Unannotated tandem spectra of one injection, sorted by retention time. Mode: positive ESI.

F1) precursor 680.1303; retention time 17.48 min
ions = [
    (662.5538, 100),
    (518.3378, 87),
    (648.5085, 63),
    (580.4051, 41),
    (184.0108, 39),
    (663.4728, 28),
    (495.4115, 27),
    (630.5145, 21),
    (661.5427, 15),
    (617.3175, 14),
    (620.3771, 13),
    (496.4904, 12),
    (526.5454, 11),
    (619.5522, 11),
    (635.4291, 10),
    (604.3475, 10),
    (628.7233, 10),
    (644.3124, 9)
]

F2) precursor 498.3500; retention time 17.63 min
ions = [
    (184.0733, 100),
    (104.1071, 53),
    (185.0770, 39),
    (186.0777, 30),
    (498.3459, 26),
    (105.1105, 19),
    (480.3361, 12)
]

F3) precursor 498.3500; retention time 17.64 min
ions = [
    (480.4052, 100),
    (479.4169, 44),
    (184.0778, 28),
    (185.0476, 13),
    (104.0911, 8),
    (186.0411, 7),
    (478.4147, 4),
    (105.0713, 3)
]

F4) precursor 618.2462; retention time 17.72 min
ions = [
    (478.3319, 100),
    (225.9396, 99),
    (574.4009, 98),
    (600.2767, 83),
    (306.0023, 34),
    (601.3029, 21),
    (573.2983, 14),
    (477.3609, 11),
    (184.0269, 10),
    (558.2268, 10),
    (346.0353, 8),
    (559.3342, 7),
    (588.2659, 7),
    (289.0648, 7),
    (344.0272, 7),
    (516.4313, 6),
    (582.3672, 6),
    (599.5638, 5)
]

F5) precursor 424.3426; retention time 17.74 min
ions = [
    (365.2505, 100),
    (406.2975, 27),
    (407.3060, 25),
    (263.1782, 18),
    (379.3205, 14),
    (245.1870, 12),
    (366.1891, 8),
    (221.2821, 5),
    (270.2619, 5),
    (230.2785, 4)
]

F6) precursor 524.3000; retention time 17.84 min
ions = [
    (184.0121, 100),
    (506.3621, 59),
    (505.3700, 57),
    (185.0080, 27),
    (185.9949, 12),
    (478.3789, 10),
    (496.4135, 10),
    (339.3028, 8),
    (479.3630, 4)
]

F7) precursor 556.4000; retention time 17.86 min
ions = [
    (498.3623, 100),
    (415.2907, 63),
    (539.4833, 52),
    (538.3465, 38),
    (497.4335, 27),
    (493.4435, 15),
    (511.2037, 12),
    (500.3195, 11),
    (184.1042, 11),
    (496.5103, 7),
    (527.3505, 7),
    (428.2083, 7),
    (475.3181, 7),
    (285.9986, 5),
    (526.2903, 4),
    (469.1862, 4),
    (429.3191, 4),
    (371.3262, 4)
]

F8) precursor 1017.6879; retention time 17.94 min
ions = [
    (184.0733, 100),
    (496.3395, 21),
    (104.1071, 18),
    (478.3291, 5),
    (522.3555, 4)
]

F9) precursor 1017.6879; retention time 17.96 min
ions = [
    (522.3815, 100),
    (496.3430, 82),
    (625.5071, 44),
    (478.3918, 15),
    (504.4164, 12),
    (510.4208, 9),
    (497.0563, 8),
    (679.5286, 6),
    (536.4666, 6)
]

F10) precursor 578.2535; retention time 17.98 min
ions = [
    (560.2408, 100),
    (321.9709, 58),
    (488.2918, 12),
    (518.3196, 6),
    (437.2686, 5),
    (561.0649, 5),
    (293.9657, 4),
    (267.9250, 4)
]

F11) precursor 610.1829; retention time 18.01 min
ions = [
    (355.0701, 100),
    (285.0099, 47),
    (221.0844, 33),
    (299.0620, 27),
    (149.0449, 21),
    (184.0733, 21),
    (281.0514, 18),
    (239.0950, 15),
    (400.9852, 15),
    (415.0370, 9),
    (418.9951, 8),
    (344.9756, 7),
    (266.9994, 6),
    (167.0553, 5),
    (203.0085, 4),
    (262.0807, 4)
]

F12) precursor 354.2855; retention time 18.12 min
ions = [
    (103.0773, 100),
    (175.0124, 71),
    (337.1862, 35),
    (336.3680, 9),
    (309.2173, 4)
]

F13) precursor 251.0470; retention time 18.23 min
ions = [
    (233.1354, 100),
    (193.1164, 31),
    (215.1658, 30),
    (175.0753, 24),
    (209.1302, 18),
    (191.1909, 15),
    (167.1851, 11),
    (205.2210, 10),
    (177.1042, 9),
    (113.1294, 9),
    (233.9893, 8),
    (223.1086, 8),
    (149.1229, 7),
    (153.1841, 6),
    (163.1878, 5),
    (164.1687, 5),
    (139.1386, 4),
    (109.1277, 4)
]

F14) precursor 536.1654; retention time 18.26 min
ions = [
    (299.0623, 100),
    (281.0517, 75),
    (149.0451, 55),
    (415.0373, 43),
    (344.9769, 23),
    (359.0291, 16),
    (167.0556, 12),
    (223.0637, 12),
    (221.0847, 10),
    (341.0184, 10),
    (239.0948, 6),
    (326.9662, 6),
    (184.0733, 5),
    (225.0434, 5),
    (147.0659, 4),
    (104.1073, 3)
]

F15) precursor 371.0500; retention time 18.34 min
ions = [
    (195.0362, 100),
    (116.9683, 15),
    (329.0080, 10),
    (310.9975, 9),
    (268.9503, 7),
    (371.0552, 6),
    (353.0443, 4)
]

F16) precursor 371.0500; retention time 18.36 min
ions = [
    (330.1588, 100),
    (328.9982, 78),
    (311.2206, 33),
    (259.1302, 27),
    (355.0833, 26),
    (352.9973, 25),
    (194.9814, 20),
    (146.9608, 11),
    (129.0038, 9),
    (294.9656, 9),
    (241.1568, 8),
    (330.8227, 5),
    (325.1651, 4),
    (326.1651, 3),
    (313.0792, 3),
    (161.0685, 3)
]

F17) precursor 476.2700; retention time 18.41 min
ions = [
    (433.2330, 100),
    (415.2226, 14),
    (476.2747, 11),
    (313.2740, 7)
]

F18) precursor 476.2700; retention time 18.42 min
ions = [
    (415.2631, 100),
    (433.2417, 80),
    (458.2849, 18),
    (459.3370, 3)
]

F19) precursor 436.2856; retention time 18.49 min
ions = [
    (391.2556, 100),
    (393.2462, 37),
    (418.2527, 19),
    (228.9861, 13),
    (380.0966, 10),
    (282.3286, 6),
    (230.0298, 5),
    (419.3801, 3),
    (392.1777, 3)
]

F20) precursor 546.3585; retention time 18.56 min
ions = [
    (528.3494, 100),
    (529.3478, 21),
    (184.0190, 19),
    (501.2617, 14),
    (361.3587, 8),
    (483.2780, 5),
    (487.3123, 4),
    (441.3365, 4),
    (405.3347, 3)
]

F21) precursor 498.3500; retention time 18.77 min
ions = [
    (184.0733, 100),
    (104.1071, 50),
    (185.0770, 39),
    (186.0778, 29),
    (498.3459, 22),
    (105.1104, 16),
    (437.2041, 15),
    (480.3355, 11),
    (167.9796, 5)
]

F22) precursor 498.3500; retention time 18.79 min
ions = [
    (480.3361, 100),
    (183.9975, 15),
    (437.1975, 13),
    (435.3316, 9),
    (481.2998, 7),
    (184.9858, 7),
    (453.2951, 7),
    (186.0196, 5),
    (104.0443, 5)
]

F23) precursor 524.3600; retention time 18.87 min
ions = [
    (505.3842, 100),
    (506.3578, 94),
    (184.0052, 35),
    (184.9974, 11),
    (504.4145, 5),
    (186.0040, 4),
    (479.1933, 4)
]

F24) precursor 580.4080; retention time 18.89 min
ions = [
    (184.0081, 100),
    (439.3376, 97),
    (535.3387, 85),
    (562.3678, 47),
    (522.3987, 31),
    (520.2044, 9),
    (482.4927, 9),
    (517.4514, 9),
    (524.2596, 7),
    (563.4408, 6),
    (507.4783, 4),
    (521.2466, 4),
    (466.2480, 3),
    (433.2941, 3),
    (506.3883, 3),
    (478.5180, 3),
    (364.3779, 3)
]

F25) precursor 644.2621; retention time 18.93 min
ions = [
    (626.3572, 100),
    (627.3720, 17),
    (600.5981, 17),
    (226.0641, 15),
    (504.4604, 12),
    (585.4246, 10),
    (305.9361, 6),
    (599.3807, 3),
    (625.3252, 3)
]

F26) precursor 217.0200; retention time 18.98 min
ions = [
    (175.9677, 100),
    (199.0371, 59),
    (173.1064, 43),
    (156.9419, 43),
    (155.0653, 23),
    (200.1502, 15),
    (157.9612, 12),
    (175.1373, 6),
    (147.0327, 6),
    (185.1040, 5),
    (174.1033, 5),
    (129.0311, 4),
    (111.0649, 4),
    (131.1630, 4),
    (115.0834, 3)
]

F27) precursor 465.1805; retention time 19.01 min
ions = [
    (213.0521, 100),
    (259.0132, 99),
    (195.0415, 25),
    (117.0102, 9),
    (147.0205, 9),
    (113.0000, 9),
    (409.1179, 7),
    (165.0311, 6),
    (447.1700, 5)
]

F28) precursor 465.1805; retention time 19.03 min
ions = [
    (258.9578, 100),
    (409.1442, 36),
    (212.9846, 25),
    (447.3936, 8),
    (420.2548, 6),
    (433.2177, 4),
    (448.2327, 4),
    (446.3423, 3)
]

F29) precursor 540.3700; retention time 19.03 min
ions = [
    (184.0733, 100),
    (104.1071, 86),
    (540.3657, 69),
    (522.3544, 14),
    (258.1100, 4)
]

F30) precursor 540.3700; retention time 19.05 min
ions = [
    (522.3733, 100),
    (523.3545, 32),
    (183.9675, 15),
    (495.3421, 9),
    (477.3459, 9)
]

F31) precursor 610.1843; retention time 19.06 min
ions = [
    (355.0701, 100),
    (285.0098, 38),
    (221.0843, 27),
    (184.0733, 23),
    (299.0620, 20),
    (149.0450, 18),
    (281.0515, 15),
    (239.0951, 15),
    (400.9847, 12),
    (415.0372, 9),
    (418.9956, 8),
    (344.9765, 5),
    (266.9992, 5),
    (100.1121, 4),
    (167.0554, 4)
]

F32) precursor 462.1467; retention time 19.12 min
ions = [
    (445.1546, 100),
    (444.4950, 41),
    (419.4039, 17),
    (417.3417, 8),
    (308.3304, 7),
    (399.3586, 5),
    (265.2439, 5),
    (443.4249, 4)
]

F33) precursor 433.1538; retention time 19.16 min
ions = [
    (335.1728, 100),
    (377.0860, 92),
    (320.9781, 44),
    (279.0752, 23),
    (322.9165, 13),
    (271.1873, 13),
    (415.1811, 12),
    (215.1412, 10),
    (244.9431, 7),
    (223.1048, 7),
    (378.1224, 4),
    (318.8908, 4)
]

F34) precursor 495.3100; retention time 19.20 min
ions = [
    (288.9364, 100),
    (477.3664, 81),
    (478.3251, 75),
    (184.0511, 24),
    (194.9733, 23),
    (450.5168, 14),
    (211.1197, 11),
    (435.2688, 11),
    (289.8745, 11),
    (439.1941, 10),
    (147.0377, 9),
    (478.9955, 9),
    (255.2191, 8),
    (259.0418, 8),
    (459.3593, 8),
    (104.1163, 7),
    (209.0586, 7),
    (434.3827, 7)
]

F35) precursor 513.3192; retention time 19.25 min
ions = [
    (495.3401, 100),
    (468.2539, 97),
    (450.1779, 89),
    (496.4254, 84),
    (467.3622, 52),
    (373.3244, 40),
    (470.4135, 34),
    (457.2168, 26),
    (454.9924, 20),
    (452.9938, 18),
    (327.2523, 10),
    (485.4350, 10),
    (376.0352, 10),
    (455.8047, 10),
    (504.8007, 10),
    (477.2609, 9),
    (374.1464, 9),
    (432.2177, 9)
]

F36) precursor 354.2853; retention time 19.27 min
ions = [
    (103.0935, 100),
    (175.0481, 68),
    (266.9994, 40),
    (337.2715, 33),
    (336.3699, 12),
    (309.1961, 6),
    (285.1407, 4)
]

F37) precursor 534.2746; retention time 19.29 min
ions = [
    (433.1345, 100),
    (478.1893, 30),
    (489.0770, 15)
]

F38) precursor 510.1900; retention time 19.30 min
ions = [
    (464.9706, 100),
    (447.0529, 64),
    (373.0512, 26),
    (298.9819, 9),
    (492.4229, 9),
    (184.0748, 6),
    (372.1338, 6),
    (223.0748, 6),
    (225.0735, 5),
    (148.9564, 5),
    (371.0266, 4),
    (166.9972, 3),
    (297.0497, 3),
    (463.3826, 3)
]

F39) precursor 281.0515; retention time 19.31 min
ions = [
    (263.1456, 100),
    (245.1892, 32),
    (221.1202, 26),
    (264.2485, 25),
    (235.1534, 8),
    (165.1254, 8),
    (246.2386, 7),
    (135.0459, 5),
    (123.0356, 5),
    (206.9014, 5),
    (253.1782, 4),
    (239.8560, 4),
    (199.1621, 4),
    (184.2050, 3)
]

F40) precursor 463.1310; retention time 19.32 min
ions = [
    (171.1381, 100),
    (113.0962, 33),
    (100.1113, 11),
    (423.1800, 10),
    (402.4743, 9),
    (292.9303, 9),
    (131.0728, 9),
    (107.9880, 9),
    (147.9674, 9),
    (346.0317, 8)
]

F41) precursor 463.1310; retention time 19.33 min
ions = [
    (447.1884, 100),
    (419.2099, 65),
    (446.4931, 50),
    (171.0529, 25),
    (113.0198, 23),
    (445.5341, 19),
    (307.2276, 15),
    (334.2111, 7),
    (404.3649, 6),
    (141.0608, 6),
    (420.2188, 5),
    (289.1765, 5),
    (297.2157, 3)
]

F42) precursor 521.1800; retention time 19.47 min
ions = [
    (503.3891, 100),
    (502.3266, 77),
    (183.9929, 27),
    (461.3611, 24),
    (505.0504, 18),
    (460.3985, 17),
    (504.3474, 15),
    (476.2166, 15),
    (513.1099, 14),
    (511.9265, 13),
    (475.3328, 12),
    (313.3127, 11),
    (488.3378, 11),
    (419.6559, 9),
    (465.3271, 8),
    (314.2133, 8),
    (457.9382, 7),
    (446.1254, 7)
]

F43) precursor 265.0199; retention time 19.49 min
ions = [
    (247.2296, 100),
    (205.2028, 17),
    (191.1553, 10),
    (167.1594, 9),
    (177.1421, 9),
    (223.0216, 9),
    (221.1140, 8),
    (237.1951, 8),
    (149.0710, 7),
    (246.1780, 7),
    (219.1818, 6),
    (193.0435, 6),
    (203.1712, 6),
    (137.1314, 6),
    (181.1561, 5),
    (165.2066, 5),
    (209.0880, 5),
    (206.9671, 5)
]

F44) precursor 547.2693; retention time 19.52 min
ions = [
    (529.4406, 100),
    (491.1910, 57),
    (528.4645, 43),
    (530.4523, 40),
    (487.3616, 24),
    (362.1278, 18),
    (442.3568, 13),
    (484.4491, 10),
    (502.4419, 9),
    (459.4096, 9),
    (489.3283, 9),
    (293.0942, 9),
    (504.3507, 7),
    (441.4276, 7),
    (406.4097, 7),
    (313.2552, 7),
    (460.2946, 6),
    (488.3427, 6)
]

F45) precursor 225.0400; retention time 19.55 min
ions = [
    (209.0134, 100),
    (207.1632, 75),
    (189.1260, 21),
    (179.0745, 20),
    (183.0306, 17),
    (105.0576, 7),
    (165.1924, 5),
    (210.9913, 5),
    (109.1215, 4),
    (149.1172, 4),
    (167.1781, 4),
    (123.1451, 3),
    (184.0103, 3)
]

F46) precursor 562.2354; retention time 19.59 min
ions = [
    (544.4373, 100),
    (499.3807, 50),
    (421.3770, 48),
    (506.2529, 46),
    (517.2260, 45),
    (543.6814, 45),
    (503.2851, 42),
    (433.2529, 40),
    (504.2378, 40),
    (545.3713, 33),
    (502.3614, 31),
    (445.1584, 25),
    (463.1814, 24),
    (501.6536, 24),
    (526.4211, 24),
    (364.3996, 16),
    (475.3241, 14),
    (484.5321, 14)
]

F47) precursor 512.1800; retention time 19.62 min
ions = [
    (184.0731, 100),
    (104.1071, 37),
    (456.1394, 35),
    (185.0767, 28),
    (455.1362, 10),
    (186.0762, 9),
    (498.3757, 7),
    (266.9987, 7),
    (325.2576, 6),
    (324.0030, 6),
    (431.7531, 6),
    (400.1797, 5)
]

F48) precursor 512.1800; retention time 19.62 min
ions = [
    (467.0379, 100),
    (449.1463, 65),
    (456.1362, 36),
    (493.3879, 22),
    (494.3499, 20),
    (375.0990, 16),
    (465.7871, 14),
    (373.0715, 13),
    (495.4484, 11),
    (455.2361, 8),
    (183.9692, 8),
    (374.1311, 6),
    (299.1711, 6),
    (301.0706, 5),
    (448.2303, 5),
    (225.0168, 5),
    (431.2888, 4),
    (300.0625, 4)
]

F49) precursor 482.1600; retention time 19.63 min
ions = [
    (104.1071, 100),
    (341.2955, 54),
    (133.0857, 24),
    (184.0734, 24),
    (339.2896, 17),
    (240.1007, 16),
    (340.2950, 10),
    (181.0248, 9),
    (239.1159, 9),
    (441.9815, 8),
    (415.3753, 8),
    (142.0598, 8),
    (321.6742, 7),
    (116.9341, 7),
    (158.0067, 6),
    (392.7367, 6)
]

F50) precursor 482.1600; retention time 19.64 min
ions = [
    (464.3659, 100),
    (465.4032, 59),
    (341.3389, 17),
    (437.4048, 12),
    (283.1910, 7),
    (419.4830, 5),
    (104.1236, 4),
    (421.3176, 3)
]

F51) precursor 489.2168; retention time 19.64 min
ions = [
    (321.0287, 100),
    (377.0915, 97),
    (433.1537, 66),
    (147.0206, 42),
    (489.2158, 36),
    (117.0100, 28),
    (165.0314, 14),
    (175.0159, 9),
    (347.0784, 8),
    (418.9937, 5),
    (241.0637, 5),
    (149.0441, 3),
    (247.7572, 3)
]

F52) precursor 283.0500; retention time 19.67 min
ions = [
    (265.2457, 100),
    (247.1832, 30),
    (264.3279, 16),
    (223.0996, 14),
    (266.2188, 11),
    (237.2526, 10),
    (123.1382, 7),
    (227.2024, 6),
    (185.1594, 6),
    (267.0777, 5),
    (169.0161, 5),
    (209.2276, 5),
    (109.0650, 5),
    (177.1228, 4),
    (241.0617, 4),
    (225.0247, 4),
    (167.0335, 4),
    (242.0748, 4)
]

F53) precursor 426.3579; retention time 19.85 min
ions = [
    (426.3621, 100),
    (367.2574, 79),
    (381.2849, 33),
    (265.2727, 17),
    (283.1669, 16),
    (297.1734, 15),
    (311.1804, 13),
    (255.0979, 12),
    (269.1105, 9),
    (408.2301, 9),
    (247.2065, 8),
    (409.4046, 6),
    (241.0943, 6),
    (363.2380, 5),
    (156.9712, 4),
    (227.1205, 4),
    (325.2457, 3),
    (195.1771, 3)
]

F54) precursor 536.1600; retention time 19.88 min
ions = [
    (299.0622, 100),
    (281.0515, 73),
    (149.0450, 54),
    (415.0371, 45),
    (344.9766, 21),
    (359.0291, 15),
    (167.0556, 14),
    (221.0846, 11),
    (223.0638, 11),
    (341.0183, 10),
    (173.0811, 7),
    (184.0734, 7),
    (326.9658, 6),
    (239.0950, 5),
    (225.0429, 4),
    (147.0657, 3)
]

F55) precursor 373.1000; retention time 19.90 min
ions = [
    (287.0069, 100),
    (357.0679, 72),
    (283.2634, 72),
    (285.0094, 24),
    (286.0103, 16),
    (284.2668, 15),
    (268.9962, 12),
    (270.9757, 6),
    (283.0490, 6),
    (301.0583, 5),
    (195.0356, 4),
    (196.0393, 4),
    (149.0455, 4),
    (197.0415, 4)
]

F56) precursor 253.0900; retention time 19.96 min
ions = [
    (235.2065, 100),
    (211.1000, 45),
    (195.0941, 36),
    (217.2747, 19),
    (193.1187, 18),
    (169.0912, 9),
    (175.1840, 8),
    (141.0552, 6),
    (225.1604, 5),
    (183.1548, 5),
    (125.1681, 5),
    (111.1463, 5),
    (197.0599, 4),
    (179.1773, 4),
    (133.0970, 3)
]

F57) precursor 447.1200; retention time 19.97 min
ions = [
    (361.0263, 100),
    (343.0156, 65),
    (149.0448, 25),
    (359.0281, 14),
    (431.0897, 14),
    (360.0293, 13),
    (341.0170, 12),
    (167.0563, 8),
    (151.0420, 7),
    (342.0175, 7),
    (150.0438, 4),
    (225.0453, 3)
]

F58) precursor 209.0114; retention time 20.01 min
ions = [
    (191.1429, 100),
    (149.0968, 86),
    (191.1075, 78),
    (121.1008, 67),
    (135.1173, 64),
    (149.1328, 64),
    (191.1780, 63),
    (163.1131, 54),
    (167.1090, 52),
    (113.0596, 48),
    (151.0754, 48),
    (163.1487, 47),
    (185.9819, 47),
    (151.1116, 44),
    (135.0811, 41),
    (95.0859, 41),
    (123.1174, 35),
    (104.9823, 32)
]

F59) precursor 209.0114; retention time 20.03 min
ions = [
    (191.1029, 100),
    (192.9797, 40),
    (149.0564, 20),
    (167.0424, 17),
    (163.2141, 14),
    (168.0465, 8),
    (135.0731, 7),
    (137.1362, 4),
    (133.0226, 4),
    (165.1652, 4),
    (151.0894, 4),
    (192.1308, 4),
    (121.0919, 3)
]

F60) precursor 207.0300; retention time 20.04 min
ions = [
    (125.0711, 100),
    (207.0319, 62),
    (164.9299, 6),
    (189.1638, 6),
    (163.0533, 4),
    (109.1015, 3)
]

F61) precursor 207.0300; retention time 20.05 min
ions = [
    (189.1085, 100),
    (192.9953, 50),
    (149.1549, 22),
    (123.1234, 20),
    (177.0056, 18),
    (151.1931, 18),
    (161.1574, 17),
    (203.8889, 15),
    (165.9037, 13),
    (137.1426, 12),
    (170.1675, 6),
    (147.0107, 6),
    (125.0912, 5),
    (106.9212, 4),
    (159.0827, 4),
    (128.1726, 4),
    (109.1078, 3)
]

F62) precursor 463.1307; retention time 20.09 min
ions = [
    (257.0343, 100),
    (193.0626, 40),
    (163.0521, 17),
    (161.0354, 7),
    (179.0472, 7),
    (211.0733, 5),
    (243.0184, 5),
    (175.0516, 4),
    (388.9746, 4),
    (255.8701, 4),
    (118.9595, 4),
    (441.0149, 4),
    (297.1250, 4),
    (107.0866, 4),
    (104.8751, 3),
    (223.7433, 3),
    (335.7471, 3),
    (168.8102, 3)
]

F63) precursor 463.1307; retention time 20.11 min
ions = [
    (257.0137, 100),
    (446.1302, 96),
    (445.3839, 28),
    (444.4023, 15),
    (407.1900, 12),
    (353.2790, 8),
    (297.2260, 8),
    (400.2164, 7),
    (196.9983, 6),
    (193.2218, 6),
    (418.4035, 5),
    (446.9327, 5),
    (404.7831, 4),
    (427.3808, 4),
    (179.0167, 4),
    (420.4663, 4),
    (401.4926, 3),
    (431.3741, 3)
]

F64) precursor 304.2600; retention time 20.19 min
ions = [
    (287.2254, 100),
    (286.3091, 24),
    (269.1974, 19),
    (203.1217, 7),
    (259.2169, 4),
    (189.1334, 4),
    (245.2045, 3)
]

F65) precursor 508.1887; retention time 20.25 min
ions = [
    (463.0301, 100),
    (445.1324, 63),
    (371.0865, 38),
    (297.0649, 19),
    (223.0467, 14),
    (148.9961, 10),
    (166.9512, 7),
    (490.3248, 5),
    (461.8607, 4),
    (367.3084, 3)
]

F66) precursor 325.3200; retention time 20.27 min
ions = [
    (109.1012, 100),
    (307.2611, 86),
    (123.1174, 85),
    (95.0854, 82),
    (111.1181, 47),
    (235.1063, 45),
    (177.1617, 40),
    (266.8106, 39),
    (115.0032, 35),
    (194.1889, 35),
    (261.1618, 34),
    (166.1514, 33),
    (273.9139, 33),
    (154.9970, 32)
]

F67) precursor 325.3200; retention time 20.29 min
ions = [
    (307.2424, 100),
    (280.2426, 45),
    (289.3276, 30),
    (267.2903, 19),
    (265.1907, 13),
    (308.1196, 11),
    (279.3093, 10),
    (123.0770, 8),
    (269.1990, 7),
    (211.1597, 7),
    (283.1387, 7),
    (109.1003, 6),
    (193.1925, 6),
    (249.2306, 5),
    (179.1394, 5),
    (259.3174, 5),
    (281.3071, 5),
    (297.3536, 5)
]

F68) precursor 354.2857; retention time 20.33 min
ions = [
    (103.0723, 100),
    (175.0745, 72),
    (337.2195, 36),
    (336.3856, 11),
    (266.9813, 5),
    (309.2998, 4)
]

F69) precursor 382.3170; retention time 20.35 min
ions = [
    (103.0604, 100),
    (364.2959, 75),
    (175.0190, 47),
    (337.2134, 29),
    (365.1530, 22),
    (322.2080, 6),
    (325.1770, 5),
    (347.3462, 5),
    (338.1880, 5),
    (324.2532, 5),
    (323.2829, 5),
    (319.2332, 4),
    (119.1148, 4),
    (346.2289, 4),
    (290.2986, 4),
    (305.2939, 4),
    (189.1120, 4),
    (99.0356, 3)
]

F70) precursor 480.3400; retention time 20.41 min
ions = [
    (462.2770, 100),
    (480.3401, 70),
    (339.2912, 35),
    (435.3029, 17),
    (104.0567, 14),
    (272.9747, 12),
    (417.2054, 11),
    (240.0399, 11),
    (180.9422, 6),
    (183.9570, 4),
    (463.2026, 4),
    (273.9584, 4),
    (293.2032, 3),
    (419.2594, 3)
]

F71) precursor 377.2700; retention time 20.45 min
ions = [
    (321.0201, 100),
    (359.1725, 70),
    (195.1443, 50),
    (317.1263, 27),
    (285.2379, 19),
    (303.2237, 13),
    (360.0752, 12),
    (283.1546, 12),
    (271.3275, 12),
    (319.2376, 11),
    (332.3736, 10),
    (314.2970, 9),
    (267.0560, 9),
    (323.0703, 8),
    (279.1808, 8),
    (205.1419, 8),
    (265.0443, 8),
    (342.1472, 8)
]

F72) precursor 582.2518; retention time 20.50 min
ions = [
    (433.1543, 100),
    (377.0919, 63),
    (321.0290, 14),
    (244.9977, 5),
    (184.0735, 3)
]

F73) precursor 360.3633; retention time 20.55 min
ions = [
    (240.2384, 100),
    (119.0625, 82),
    (242.2786, 27),
    (315.1536, 17),
    (342.2490, 9),
    (297.2065, 8),
    (343.2067, 7),
    (136.1144, 3)
]

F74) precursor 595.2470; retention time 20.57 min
ions = [
    (577.4119, 100),
    (454.4002, 38),
    (586.3732, 34),
    (184.0446, 33),
    (550.3338, 29),
    (537.3151, 26),
    (532.3978, 22),
    (513.5125, 18),
    (534.6589, 16),
    (578.4395, 16),
    (505.9441, 16),
    (559.5105, 16),
    (488.1895, 16),
    (531.0958, 16),
    (542.4913, 14),
    (576.5637, 14),
    (365.2723, 14),
    (195.0336, 14)
]

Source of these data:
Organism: Mus musculus
Instrument: LTQ Orbitrap Velos
Study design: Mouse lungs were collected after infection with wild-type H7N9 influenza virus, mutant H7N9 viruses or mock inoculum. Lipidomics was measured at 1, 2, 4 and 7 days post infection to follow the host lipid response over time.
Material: lung
Time: 4 days
Method: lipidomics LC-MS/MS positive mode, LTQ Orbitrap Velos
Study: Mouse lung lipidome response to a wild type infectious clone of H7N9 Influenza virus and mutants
